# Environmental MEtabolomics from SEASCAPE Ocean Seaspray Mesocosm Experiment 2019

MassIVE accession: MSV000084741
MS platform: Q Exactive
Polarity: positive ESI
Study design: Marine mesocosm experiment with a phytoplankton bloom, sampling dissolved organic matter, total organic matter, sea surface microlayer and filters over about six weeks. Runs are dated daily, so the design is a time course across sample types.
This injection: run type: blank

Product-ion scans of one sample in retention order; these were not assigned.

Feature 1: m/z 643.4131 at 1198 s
        m/z  Intensität
     61.908          62
     76.921          62
    106.144          56
    137.066          58
    171.099          94
    201.101          63
    214.105         902
    228.121         603
    264.193         166
    278.208         126
    392.281         302
    438.280         737
    438.327          66
    452.295        1000
    472.346          71
    539.920          64
    643.416         247

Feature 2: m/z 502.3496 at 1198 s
        m/z  Intensität
     52.929          57
    102.982          60
    103.050          62
    110.956          54
    162.091          70
    164.801          62
    177.193          60
    190.085         202
    203.197          72
    208.095         134
    256.089          71
    290.858          66
    317.206          64
    396.660          69
    502.352        1000

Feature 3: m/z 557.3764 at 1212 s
        m/z  Intensität
    149.023          89
    153.088          46
    171.098          51
    214.105         573
    228.120         355
    352.246         585
    366.261        1000
    557.378         284

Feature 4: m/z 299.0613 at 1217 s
        m/z  Intensität
     54.962         400
     60.002         495
     63.963         411
    107.878         480
    113.996         500
    117.070         481
    122.071        1000
    123.000         485
    127.119         478
    145.978         519
    151.966         568
    197.132         539
    242.844         574
    281.191         630
    285.029         958

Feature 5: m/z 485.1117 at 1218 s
        m/z  Intensität
     52.059          21
     56.086          18
     71.952          22
     73.902          24
     76.000          24
     90.945          23
     92.983          25
    149.074          23
    171.097          25
    185.114          21
    210.269          23
    214.105         100
    228.120          78
    255.227          23
    264.913          21
    368.237          44
    375.398          23
    472.053          21
    476.391          24
    480.888          24
    482.143          22
    485.112        1000

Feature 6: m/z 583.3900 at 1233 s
        m/z  Intensität
    171.099         160
    208.130         237
    214.105        1000
    222.145         119
    228.120          98
    236.162         181
    378.262          74
    382.219         458
    383.222          95
    384.227          65
    392.277         704
    396.235         219
    410.250         171
    583.391         417

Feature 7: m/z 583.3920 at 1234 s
        m/z  Intensität
     73.064          59
    153.089          40
    171.099         148
    208.131         281
    214.104        1000
    222.145          58
    228.121         137
    236.162         157
    378.259         167
    382.220         455
    392.276         737
    396.234         211
    410.249         208
    583.392         470

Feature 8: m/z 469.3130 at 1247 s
        m/z  Intensität
     50.041          38
     50.064          35
     55.907          37
     57.957          37
     72.008          39
     77.106          59
     81.069          64
    149.022         130
    217.083          76
    311.254         116
    312.330          47
    323.085          42
    337.744          43
    375.307          47
    383.111          42
    440.717          45
    469.308        1000

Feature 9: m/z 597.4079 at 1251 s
        m/z  Intensität
    171.098         122
    208.132          49
    214.104        1000
    222.146         334
    228.120         366
    236.162          50
    250.177          84
    382.218          71
    392.276         273
    396.234         606
    397.236          56
    406.292         805
    410.248         121
    424.266         109
    597.407         476

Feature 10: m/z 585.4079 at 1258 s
        m/z  Intensität
    149.023          51
    153.089          52
    171.099          54
    214.105         696
    228.120         209
    380.277         299
    394.292        1000
    585.409         261

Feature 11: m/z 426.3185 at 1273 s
        m/z  Intensität
    153.088         109
    171.099         180
    214.105         859
    344.185          88
    366.240          42
    394.292         230
    395.245         440
    396.252          35
    398.266          48
    426.318        1000

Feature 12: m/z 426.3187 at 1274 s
        m/z  Intensität
    153.089          95
    171.100         119
    214.105         855
    394.293         235
    395.245         216
    426.319        1000

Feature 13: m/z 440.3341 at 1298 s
        m/z  Intensität
     62.089          52
     90.068          62
    120.082          69
    131.053          61
    133.034          61
    153.090          70
    171.098         157
    214.104         708
    300.266          61
    314.135          70
    349.023          76
    372.288          66
    387.350          65
    402.967          62
    408.310         179
    427.853          65
    440.336        1000

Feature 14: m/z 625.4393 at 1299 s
        m/z  Intensität
    171.099         129
    208.128          54
    214.104        1000
    222.146         468
    228.120         298
    266.134          40
    382.216          67
    396.235         953
    420.308         210
    434.323         799
    625.437         356

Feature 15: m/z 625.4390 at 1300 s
        m/z  Intensität
    153.089          45
    171.014          70
    171.098         118
    185.115          63
    208.131          50
    214.105         773
    222.146         349
    228.120         601
    382.221          60
    396.235        1000
    420.309         442
    434.323         637
    625.440         414

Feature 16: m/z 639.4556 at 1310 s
        m/z  Intensität
     65.999          45
    118.925          45
    120.024          42
    123.042          55
    123.151          51
    157.840          43
    171.099         196
    209.199          46
    214.105        1000
    222.146          84
    228.120         223
    236.163         361
    239.168          46
    256.874          67
    371.139          45
    396.236         146
    410.249         583
    434.323         150
    448.339         694
    485.686          52
    570.354          48
    639.456         366

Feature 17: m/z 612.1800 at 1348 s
        m/z  Intensität
     73.046          82
     91.057        1000
     93.054         116
    114.073         216
    149.045         129
    167.055         445
    168.056          65
    169.052          70
    221.084         103
    225.041          64
    239.095         600
    240.095         204
    241.092         237
    268.978         194
    269.978          81
    270.975         143
    285.009         437
    286.009         225
    287.009         291
    287.989          65
    288.984          75
    299.061         496
    300.062         236
    301.059         465
    303.020         229
    304.020         106
    305.018         210
    344.975          95
    346.975         134
    355.069         210
    356.069         157
    357.068         440
    375.075          55
    418.993          76
    419.995          70
    420.991         244

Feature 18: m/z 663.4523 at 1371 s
        m/z  Intensität
    327.078          44
    383.140         272
    439.202         784
    495.265        1000
    551.328          64

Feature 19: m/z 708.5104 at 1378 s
        m/z  Intensität
    383.140          73
    439.202         335
    495.265        1000
    551.327         220

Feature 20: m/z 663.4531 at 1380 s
        m/z  Intensität
    327.077          42
    383.140         263
    439.202         842
    495.265        1000
    551.328          62

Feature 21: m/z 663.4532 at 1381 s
        m/z  Intensität
    327.081          57
    383.141         286
    402.960          45
    439.203         802
    495.265        1000
    551.331          51

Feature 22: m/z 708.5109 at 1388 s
        m/z  Intensität
     65.985          65
     70.947          62
    178.991          96
    260.979          63
    269.928          63
    309.193          64
    330.843          60
    357.111          61
    361.034          63
    439.203         374
    495.265        1000
    551.324         195
    651.837          68

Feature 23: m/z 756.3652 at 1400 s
        m/z  Intensität
     54.026          51
     73.965          45
     74.972          48
     75.905          52
     91.057         135
    115.145          50
    167.056         198
    203.986          58
    213.116          57
    277.136          61
    305.881          56
    348.257          55
    359.028        1000
    458.887          58
    508.498          47
    615.962          54
    617.807          64
    621.702          58

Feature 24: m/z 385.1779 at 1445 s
        m/z  Intensität
    107.043          57
    151.075          56
    258.116          69
    275.243          60
    284.154          83
    325.380          62
    345.362          69
    385.178        1000

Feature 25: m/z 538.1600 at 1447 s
        m/z  Intensität
     91.057         240
    114.073          64
    149.045         166
    151.041          50
    167.055         505
    168.055         103
    169.051         145
    223.062          41
    225.042          51
    225.060          42
    239.094         124
    241.091          89
    281.051          67
    283.049          85
    299.061         846
    300.062         396
    301.059        1000
    344.974         108
    345.974          86
    346.974         277
    359.027          58
    361.027         132
    417.031          64

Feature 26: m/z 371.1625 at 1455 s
        m/z  Intensität
     57.942          40
     61.022          37
     79.915          41
     96.013          39
    230.064          38
    262.118          44
    330.060          40
    334.930          35
    371.163        1000

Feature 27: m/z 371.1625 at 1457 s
        m/z  Intensität
     58.916          38
     76.928          41
     95.064          61
    132.941          43
    329.191          85
    371.164        1000

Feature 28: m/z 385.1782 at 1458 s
        m/z  Intensität
     54.068          49
     72.068          53
     85.079          60
    203.789          51
    215.090          67
    385.178        1000

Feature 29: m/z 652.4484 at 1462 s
        m/z  Intensität
     71.085          48
    327.078         210
    397.156         634
    467.234        1000
    537.312         756

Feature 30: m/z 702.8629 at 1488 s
        m/z  Intensität
     90.976         323
    158.964         687
    226.951        1000
